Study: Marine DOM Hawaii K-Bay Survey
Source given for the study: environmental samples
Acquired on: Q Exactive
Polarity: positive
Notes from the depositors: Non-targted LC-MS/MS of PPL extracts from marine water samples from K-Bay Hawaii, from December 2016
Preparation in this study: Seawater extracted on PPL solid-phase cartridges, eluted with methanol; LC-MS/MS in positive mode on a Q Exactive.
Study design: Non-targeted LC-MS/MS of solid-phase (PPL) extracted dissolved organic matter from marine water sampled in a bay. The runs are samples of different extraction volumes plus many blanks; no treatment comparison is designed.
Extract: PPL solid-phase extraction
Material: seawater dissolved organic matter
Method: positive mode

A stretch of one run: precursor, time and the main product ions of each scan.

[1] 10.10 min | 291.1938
[
(231.138 3)
(233.154 4)
(249.185 100)
(250.188 24)
(291.195 39)
]

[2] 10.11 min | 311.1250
[
(81.070 3)
(83.086 2)
(95.086 4)
(107.086 3)
(109.101 4)
(121.101 2)
(142.939 100)
(149.133 3)
(280.263 2)
(311.126 93)
]

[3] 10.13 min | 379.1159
[
(89.060 4)
(90.977 4)
(95.085 2)
(107.086 3)
(109.101 2)
(119.086 2)
(121.101 2)
(142.939 39)
(311.126 100)
(312.129 20)
(339.194 5)
]

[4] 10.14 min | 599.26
[
(101.060 2)
(142.939 34)
(242.285 9)
(311.126 100)
(312.130 16)
(459.325 11)
(486.333 2)
(599.257 14)
]

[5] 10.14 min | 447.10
[
(81.070 2)
(90.977 7)
(95.086 3)
(105.070 2)
(115.964 2)
(117.959 8)
(121.101 4)
(142.939 30)
(159.117 2)
(215.928 4)
(311.126 100)
(312.129 23)
(379.113 8)
(432.091 4)
]

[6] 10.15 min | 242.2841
[
(85.101 15)
(86.105 1)
(242.284 100)
]

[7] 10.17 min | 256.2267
[
(81.070 76)
(83.086 52)
(93.070 16)
(95.086 100)
(96.089 12)
(97.101 72)
(107.086 20)
(109.101 54)
(111.117 30)
(119.086 15)
(121.101 41)
(123.117 31)
(125.096 13)
(133.101 25)
(135.117 14)
(137.096 10)
(137.133 21)
(139.112 18)
(147.117 25)
(151.112 13)
(161.133 12)
(165.128 13)
(203.180 63)
(204.183 15)
(221.190 34)
(222.194 10)
(239.201 11)
(256.227 24)
]

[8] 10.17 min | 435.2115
[
(115.075 29)
(116.079 3)
(146.982 31)
(203.044 8)
(221.055 11)
(321.144 100)
(322.147 18)
]

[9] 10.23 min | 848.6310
[
(97.065 4)
(99.080 5)
(101.096 5)
(115.075 13)
(117.091 100)
(118.094 7)
(175.133 36)
(176.137 6)
(233.175 12)
(447.347 10)
(448.350 2)
]

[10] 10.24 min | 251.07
[
(81.070 21)
(95.049 14)
(95.086 17)
(98.984 40)
(107.085 13)
(109.101 12)
(119.086 4)
(121.101 13)
(123.117 5)
(131.026 27)
(135.117 9)
(165.070 6)
(167.086 100)
(168.089 13)
(177.070 9)
(178.077 11)
(179.086 13)
(195.081 73)
(196.061 6)
(196.084 16)
(205.065 12)
(206.198 9)
(211.170 12)
(223.076 93)
(224.077 18)
(233.060 15)
(233.190 4)
(251.071 13)
]

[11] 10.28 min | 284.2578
[
(81.070 81)
(83.086 42)
(93.070 17)
(95.086 61)
(97.101 42)
(109.101 54)
(111.117 25)
(119.086 15)
(121.101 16)
(123.117 46)
(133.101 21)
(135.117 15)
(137.133 12)
(141.127 100)
(142.131 13)
(147.117 14)
(149.133 17)
(161.133 16)
(175.148 12)
(221.227 15)
(231.211 53)
(232.214 15)
(239.237 15)
(243.136 13)
(243.288 46)
(249.221 46)
(267.232 27)
(284.259 35)
]

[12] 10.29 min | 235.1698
[
(123.044 1)
(179.107 27)
(180.110 4)
(219.138 1)
(235.169 100)
]

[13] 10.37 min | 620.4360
[
(87.044 22)
(89.060 100)
(99.044 4)
(109.065 7)
(111.045 5)
(121.065 30)
(131.071 4)
(133.086 71)
(135.080 6)
(147.080 7)
(148.085 6)
(163.112 5)
(165.091 9)
(175.098 5)
(175.148 4)
(177.113 17)
(230.262 4)
(233.190 19)
(236.159 4)
(277.191 6)
(277.216 42)
(278.221 7)
(357.141 5)
(365.990 4)
(392.339 4)
(447.347 7)
(603.408 21)
(604.408 7)
]

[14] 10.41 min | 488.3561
[
(80.948 4)
(89.060 25)
(90.091 2)
(90.977 5)
(93.070 3)
(109.065 2)
(121.065 14)
(133.086 16)
(146.982 18)
(147.080 4)
(158.965 4)
(165.091 11)
(177.112 5)
(203.044 4)
(209.117 4)
(216.923 4)
(221.055 6)
(226.952 5)
(233.190 6)
(277.216 9)
(321.144 18)
(359.207 17)
(360.210 4)
(421.233 100)
(429.261 2)
(447.348 2)
(471.331 8)
(472.334 4)
]

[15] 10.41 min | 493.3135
[
(81.070 2)
(87.044 1)
(89.060 1)
(93.070 1)
(95.060 1)
(95.086 1)
(105.070 1)
(107.086 2)
(109.065 1)
(109.101 1)
(114.092 5)
(116.107 1)
(121.101 1)
(133.101 1)
(135.081 1)
(139.076 1)
(145.101 1)
(175.199 1)
(225.791 1)
(278.211 1)
(299.199 1)
(336.228 2)
(357.147 35)
(357.191 1)
(358.152 10)
(367.153 2)
(425.136 2)
(493.314 100)
]

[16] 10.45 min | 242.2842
[
(85.101 16)
(86.105 1)
(99.117 1)
(184.889 1)
(242.284 100)
]

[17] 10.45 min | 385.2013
[
(144.995 17)
(263.198 4)
(297.278 3)
(313.180 49)
(314.183 11)
(324.326 100)
(325.329 29)
(385.200 22)
]

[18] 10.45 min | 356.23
[
(95.086 2)
(121.065 6)
(121.101 3)
(133.065 2)
(133.086 3)
(165.091 4)
(227.128 10)
(315.193 3)
(320.256 100)
(321.259 29)
(325.329 2)
(338.342 7)
(339.345 3)
(356.233 8)
]

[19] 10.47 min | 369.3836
[
(86.097 2)
(95.086 3)
(324.326 100)
(325.329 30)
(369.384 60)
]

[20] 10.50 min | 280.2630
[
(81.070 80)
(83.086 51)
(93.070 21)
(95.086 100)
(97.065 13)
(97.101 36)
(100.076 16)
(105.070 14)
(107.086 20)
(109.101 62)
(111.080 14)
(114.091 15)
(119.086 23)
(121.101 29)
(123.117 28)
(133.101 31)
(135.117 21)
(137.096 13)
(137.133 13)
(147.117 26)
(149.133 19)
(161.133 22)
(163.148 12)
(221.133 13)
(245.227 55)
(263.237 47)
(264.241 14)
(280.263 36)
]

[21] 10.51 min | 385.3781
[
(95.087 3)
(297.279 3)
(324.326 100)
(325.329 32)
(329.147 3)
]

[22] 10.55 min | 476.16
[
(81.019 4)
(107.086 4)
(113.060 3)
(150.090 7)
(192.100 29)
(193.103 5)
(207.136 4)
(220.131 4)
(234.147 3)
(235.167 3)
(236.126 5)
(250.141 54)
(251.145 8)
(318.240 98)
(319.244 27)
(334.235 28)
(335.239 6)
(348.252 48)
(349.203 7)
(349.256 15)
(395.276 3)
(476.163 100)
]

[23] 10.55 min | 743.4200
[
(87.044 2)
(200.952 12)
(226.951 2)
(327.141 4)
(336.929 6)
(383.204 100)
(384.207 25)
]

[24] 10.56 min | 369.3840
[
(86.097 3)
(95.086 2)
(324.326 100)
(325.329 32)
(369.384 62)
]

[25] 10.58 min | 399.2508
[
(81.070 2)
(83.086 16)
(95.086 4)
(97.101 2)
(98.984 11)
(101.096 22)
(109.101 2)
(125.000 3)
(143.010 11)
(199.073 62)
(200.077 4)
(299.161 21)
(300.165 4)
(310.311 2)
(311.294 76)
(339.192 3)
(357.148 14)
(358.151 100)
(359.146 46)
(399.254 5)
]

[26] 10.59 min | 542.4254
[
(83.086 2)
(85.101 20)
(87.044 4)
(89.060 100)
(90.063 3)
(97.101 3)
(99.117 2)
(117.091 5)
(131.070 2)
(133.086 57)
(134.089 4)
(155.180 3)
(177.112 17)
(221.138 3)
(243.232 5)
(283.175 3)
(287.257 4)
(371.227 7)
(372.232 2)
(447.348 5)
(525.400 6)
(526.404 4)
]

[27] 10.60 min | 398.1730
[
(83.086 3)
(101.096 4)
(199.073 11)
(299.161 4)
(357.147 100)
(358.151 27)
]

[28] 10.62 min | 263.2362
[
(79.054 10)
(81.070 84)
(83.086 14)
(85.065 4)
(91.054 8)
(93.070 14)
(95.086 80)
(97.065 4)
(97.101 11)
(105.070 12)
(107.086 16)
(109.101 59)
(119.086 13)
(121.101 23)
(123.117 27)
(133.101 13)
(135.117 17)
(137.132 8)
(147.117 13)
(149.132 12)
(161.133 15)
(163.148 10)
(165.164 13)
(175.148 10)
(189.164 7)
(245.227 39)
(246.229 11)
(263.237 100)
]

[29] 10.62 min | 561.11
[
(357.147 100)
(358.151 25)
(425.135 23)
(426.138 5)
]

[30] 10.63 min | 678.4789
[
(85.101 21)
(87.044 22)
(89.060 100)
(90.063 4)
(121.065 16)
(131.070 8)
(133.086 74)
(134.089 4)
(135.080 5)
(147.081 10)
(149.096 7)
(163.112 4)
(165.091 10)
(175.097 5)
(177.112 20)
(184.073 5)
(191.107 4)
(209.117 4)
(221.138 3)
(247.206 21)
(248.209 4)
(291.232 30)
(292.235 7)
(335.257 6)
(447.348 5)
(661.453 6)
(662.454 3)
(678.487 4)
]

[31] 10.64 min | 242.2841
[
(85.101 15)
(100.112 1)
(106.951 1)
(184.889 1)
(242.284 100)
]

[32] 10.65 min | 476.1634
[
(81.019 8)
(94.026 4)
(95.086 2)
(109.101 2)
(164.105 9)
(165.112 2)
(178.120 8)
(193.122 2)
(206.116 5)
(207.136 17)
(208.129 6)
(222.146 12)
(234.147 7)
(235.154 5)
(247.130 5)
(250.141 11)
(264.157 9)
(265.162 2)
(278.172 7)
(318.240 72)
(319.244 25)
(334.236 30)
(335.239 7)
(348.252 36)
(349.197 4)
(349.253 11)
(445.292 8)
(476.164 100)
]

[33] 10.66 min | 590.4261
[
(85.101 22)
(87.044 15)
(89.060 100)
(90.063 4)
(93.070 3)
(121.065 26)
(131.070 6)
(133.086 69)
(134.089 4)
(135.080 4)
(147.081 11)
(149.096 6)
(163.112 4)
(165.091 17)
(177.112 20)
(191.106 3)
(209.117 7)
(221.138 3)
(247.206 22)
(248.209 5)
(291.232 33)
(292.235 9)
(335.258 5)
(447.259 7)
(447.347 4)
(573.400 11)
(574.404 5)
(590.428 3)
]

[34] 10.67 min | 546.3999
[
(85.101 23)
(87.044 10)
(89.060 100)
(90.063 4)
(93.070 4)
(121.065 37)
(122.068 3)
(133.086 71)
(134.089 5)
(135.080 4)
(147.080 10)
(149.096 5)
(163.112 5)
(165.091 25)
(166.094 4)
(177.112 20)
(209.117 11)
(247.206 24)
(248.209 5)
(291.231 31)
(292.235 8)
(315.180 4)
(335.258 6)
(403.233 17)
(404.237 4)
(447.347 5)
(529.373 16)
(530.376 8)
]

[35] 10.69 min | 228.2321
[
(83.086 1)
(85.101 1)
(88.076 14)
(89.079 1)
(90.977 1)
(95.086 1)
(97.101 1)
(100.076 1)
(102.091 9)
(116.107 3)
(130.123 1)
(144.138 1)
(228.232 100)
]

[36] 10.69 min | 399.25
[
(81.070 3)
(83.086 14)
(89.060 3)
(95.086 3)
(98.984 10)
(101.096 22)
(109.101 3)
(121.101 3)
(125.000 3)
(143.011 9)
(199.073 56)
(200.077 5)
(299.162 19)
(300.165 4)
(311.294 61)
(339.193 2)
(357.147 15)
(358.151 100)
(359.146 43)
]

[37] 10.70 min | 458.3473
[
(85.101 25)
(87.044 5)
(89.060 94)
(90.063 5)
(93.070 8)
(121.065 80)
(122.068 7)
(133.086 70)
(134.089 5)
(135.044 5)
(147.080 10)
(149.096 4)
(165.091 54)
(166.095 6)
(177.112 12)
(209.117 23)
(227.128 6)
(247.206 17)
(248.209 4)
(271.154 5)
(291.232 20)
(292.235 6)
(315.180 100)
(316.184 23)
(371.183 7)
(441.321 22)
(442.324 9)
(447.347 5)
]

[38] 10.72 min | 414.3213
[
(85.101 23)
(89.060 59)
(90.063 3)
(93.070 8)
(95.049 4)
(119.086 10)
(121.065 74)
(122.068 7)
(123.024 2)
(133.086 31)
(147.080 6)
(149.096 2)
(165.091 49)
(166.095 5)
(177.112 7)
(183.102 5)
(188.128 10)
(209.117 12)
(210.122 3)
(227.128 3)
(247.206 6)
(271.154 100)
(272.157 20)
(291.231 5)
(332.256 3)
(357.147 12)
(397.295 9)
(398.299 3)
]

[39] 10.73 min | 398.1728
[
(83.086 4)
(98.984 2)
(101.096 5)
(143.010 3)
(199.073 13)
(299.161 5)
(318.240 4)
(357.147 100)
(358.151 26)
(398.167 14)
]

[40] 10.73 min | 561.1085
[
(90.977 2)
(357.147 100)
(358.151 26)
(425.134 24)
(426.138 7)
(561.108 6)
]

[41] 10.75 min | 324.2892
[
(79.054 21)
(81.070 87)
(83.086 36)
(85.065 16)
(85.101 16)
(87.044 78)
(90.977 17)
(93.070 22)
(95.086 100)
(97.101 34)
(107.085 28)
(109.101 63)
(111.081 9)
(119.085 19)
(121.101 29)
(123.117 24)
(133.101 20)
(135.117 37)
(137.132 19)
(142.939 45)
(149.132 24)
(163.148 10)
(247.242 19)
(265.253 10)
(289.252 9)
(306.277 24)
(307.261 57)
(324.289 40)
]

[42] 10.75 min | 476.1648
[
(94.026 3)
(136.073 8)
(178.084 32)
(179.088 3)
(193.107 4)
(206.115 4)
(220.131 3)
(221.153 2)
(222.110 4)
(236.126 60)
(237.129 9)
(249.183 3)
(318.240 100)
(319.244 30)
(334.235 26)
(335.239 7)
(348.251 58)
(349.256 16)
(476.163 90)
]

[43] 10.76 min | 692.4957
[
(80.948 3)
(85.101 21)
(87.044 24)
(89.060 100)
(90.977 7)
(121.065 19)
(131.070 8)
(133.086 66)
(135.080 3)
(147.080 8)
(158.964 5)
(163.112 6)
(165.091 13)
(175.097 5)
(177.113 26)
(209.117 5)
(216.923 7)
(226.951 14)
(261.222 22)
(305.247 31)
(306.250 7)
(352.897 6)
(357.148 18)
(358.151 15)
(359.148 4)
(447.348 5)
(675.469 7)
(692.495 5)
]

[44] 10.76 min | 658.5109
[
(83.086 4)
(85.101 30)
(87.044 9)
(89.060 100)
(90.063 5)
(99.117 3)
(103.039 4)
(111.117 5)
(113.133 3)
(117.091 11)
(131.070 4)
(133.086 71)
(134.089 5)
(177.112 24)
(283.176 4)
(315.290 5)
(355.153 5)
(357.147 3)
(447.345 7)
(459.280 4)
(641.481 6)
]

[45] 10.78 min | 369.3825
[
(85.101 3)
(86.097 3)
(89.060 5)
(95.086 3)
(109.101 2)
(121.065 9)
(133.086 3)
(165.091 8)
(227.128 13)
(324.326 100)
(325.329 33)
(369.384 63)
]

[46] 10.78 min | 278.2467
[
(79.055 14)
(81.070 92)
(83.086 10)
(93.070 28)
(95.086 100)
(105.070 10)
(107.086 35)
(109.101 49)
(121.101 39)
(123.117 30)
(131.085 17)
(133.101 11)
(135.117 31)
(137.133 16)
(145.101 15)
(147.117 12)
(149.024 25)
(149.133 25)
(159.117 14)
(161.133 17)
(163.148 23)
(173.133 18)
(177.164 15)
(187.148 11)
(243.211 43)
(261.221 61)
(262.225 16)
(278.248 33)
]

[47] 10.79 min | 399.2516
[
(81.070 3)
(83.086 13)
(95.086 4)
(98.984 8)
(101.096 17)
(109.026 4)
(109.101 3)
(125.000 3)
(143.011 10)
(159.009 100)
(160.012 5)
(199.073 48)
(200.077 4)
(263.198 5)
(299.161 19)
(300.165 3)
(311.294 34)
(313.180 65)
(314.183 16)
(357.147 6)
(358.151 39)
(359.146 16)
]

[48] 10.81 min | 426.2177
[
(207.062 1)
(208.067 1)
(281.135 2)
(282.139 5)
(283.142 1)
(309.131 1)
(310.134 1)
(328.145 1)
(358.150 2)
(365.195 3)
(366.197 26)
(367.199 6)
(370.156 1)
(384.209 1)
(426.218 100)
]

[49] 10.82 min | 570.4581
[
(83.086 2)
(85.101 26)
(87.044 6)
(89.060 100)
(90.063 4)
(97.101 3)
(99.117 3)
(111.117 4)
(113.132 3)
(117.091 6)
(131.071 2)
(133.086 68)
(134.089 5)
(162.998 3)
(177.112 21)
(221.139 3)
(271.263 2)
(283.174 4)
(315.291 3)
(371.228 12)
(372.232 3)
(447.345 5)
(553.432 10)
(554.433 5)
(570.463 2)
]

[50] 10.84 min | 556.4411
[
(85.101 17)
(87.044 8)
(89.060 100)
(90.063 4)
(97.101 4)
(99.117 3)
(107.070 2)
(111.117 3)
(117.091 6)
(131.070 2)
(133.086 55)
(134.089 4)
(177.112 18)
(213.221 2)
(221.139 3)
(257.247 7)
(283.175 2)
(301.273 4)
(371.228 4)
(447.347 4)
(539.416 6)
(540.420 3)
]

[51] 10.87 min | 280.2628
[
(81.070 93)
(83.086 56)
(91.054 14)
(93.070 25)
(95.086 100)
(97.065 13)
(97.101 38)
(100.076 19)
(105.070 17)
(107.086 23)
(109.101 69)
(114.091 18)
(119.086 25)
(121.101 29)
(123.117 33)
(133.101 35)
(135.117 20)
(137.133 15)
(147.117 25)
(149.133 20)
(161.133 23)
(163.148 18)
(175.148 17)
(245.226 60)
(246.230 18)
(263.237 60)
(264.240 17)
(280.263 46)
]
